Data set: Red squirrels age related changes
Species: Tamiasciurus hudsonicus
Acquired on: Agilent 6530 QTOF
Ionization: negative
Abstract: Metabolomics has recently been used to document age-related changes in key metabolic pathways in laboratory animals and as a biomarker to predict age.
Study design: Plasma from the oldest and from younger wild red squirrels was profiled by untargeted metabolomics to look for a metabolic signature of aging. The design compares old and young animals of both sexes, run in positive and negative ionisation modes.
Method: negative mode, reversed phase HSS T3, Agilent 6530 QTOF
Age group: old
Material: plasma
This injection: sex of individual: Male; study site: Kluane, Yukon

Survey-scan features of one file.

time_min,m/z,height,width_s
3.68,407.173,5.5e4,5
3.68,239.059,2.2e4,6
3.68,429.155,1.7e4,6
3.68,411.163,1.4e4,5
3.68,203.083,2.6e5,7
3.68,263.037,8.8e3,8
3.69,261.041,1.1e4,8
3.72,271.070,1.3e4,9
3.78,375.180,1.3e4,7
3.93,181.050,3.5e4,6
3.95,254.081,3.4e4,5
3.95,218.104,2.4e4,4
4.09,285.062,1.2e5,6
4.09,307.044,1.1e4,6
4.24,270.008,8.6e3,16
4.47,129.056,2.2e5,9
4.48,197.043,1.2e4,10
4.73,242.997,2.8e4,14
4.87,197.042,1.2e4,11
4.89,129.056,3.1e5,9
4.92,330.096,8.8e3,7
4.93,178.051,2.7e5,7
4.93,246.038,1.2e4,7
4.93,357.109,9.1e3,5
4.95,160.841,8.7e3,12
5.46,205.025,1.8e4,6
5.47,137.037,3.1e4,5
5.47,194.996,1.2e4,5
5.47,297.065,1.1e4,5
5.66,131.071,1.5e4,5
5.75,212.979,5.1e4,8
5.76,192.066,7.6e4,5
5.76,168.989,3.6e4,7
5.84,250.072,9.3e3,7
5.87,159.066,1.3e4,5
5.90,165.019,7.0e4,6
6.32,131.071,1.5e4,6
6.45,231.077,4.8e4,5
6.50,361.129,2.2e4,5
6.55,131.071,2.3e4,6
6.60,249.088,4.3e4,5
6.66,165.055,1.7e4,5
6.74,345.134,3.2e4,5
7.18,199.007,9.6e3,14
7.23,165.055,1.3e4,6
7.34,172.097,2.6e4,5
7.55,345.135,8.1e4,5
7.65,165.032,1.2e4,7
7.87,206.082,1.8e4,5
8.00,295.082,1.8e4,5
8.07,112.986,1.5e4,294
8.08,196.025,1.0e4,6
8.10,245.093,1.7e4,5
8.40,137.024,1.9e4,8
8.45,173.082,4.6e4,5
8.62,414.125,8.6e3,10
8.64,505.976,1.4e4,6
8.66,239.144,1.0e4,6
8.66,691.278,2.2e6,4
8.66,345.135,1.5e6,6
8.66,713.260,2.1e5,5
8.66,691.504,1.7e5,3
8.66,381.111,1.3e5,7
8.67,816.142,1.3e4,7
8.68,818.140,9.5e3,7
8.69,507.974,1.3e4,6
8.71,413.122,3.6e4,10
8.71,403.093,1.2e4,5
8.81,311.092,1.8e4,5
9.07,347.151,2.4e5,5
9.07,695.307,3.8e4,3
9.07,383.127,3.0e4,5
9.07,415.137,1.9e4,5
9.07,717.290,9.8e3,3
10.66,179.035,5.5e4,5
10.71,473.145,1.1e4,5
10.86,359.135,8.6e3,5
10.86,349.106,9.1e3,5
10.95,187.098,2.0e5,5
10.95,209.079,1.7e4,5
11.12,321.135,8.5e3,4
12.03,359.127,1.0e4,5
12.44,213.113,9.1e3,5
13.17,201.113,1.3e4,5
13.28,159.102,2.0e4,6
13.50,205.941,9.1e3,6
14.03,407.207,5.9e4,5
14.03,397.179,3.6e4,6
14.30,359.171,1.1e4,6
15.09,215.129,2.1e4,5
15.84,514.284,9.8e3,13
15.93,253.144,1.4e4,5
16.00,242.176,1.2e4,5
16.05,185.118,5.0e4,5
16.51,455.229,2.3e4,5
16.95,329.233,1.8e4,5
17.00,343.177,4.1e4,5
17.30,319.176,1.1e4,5
17.47,309.170,9.2e3,5
17.50,187.134,5.3e4,5
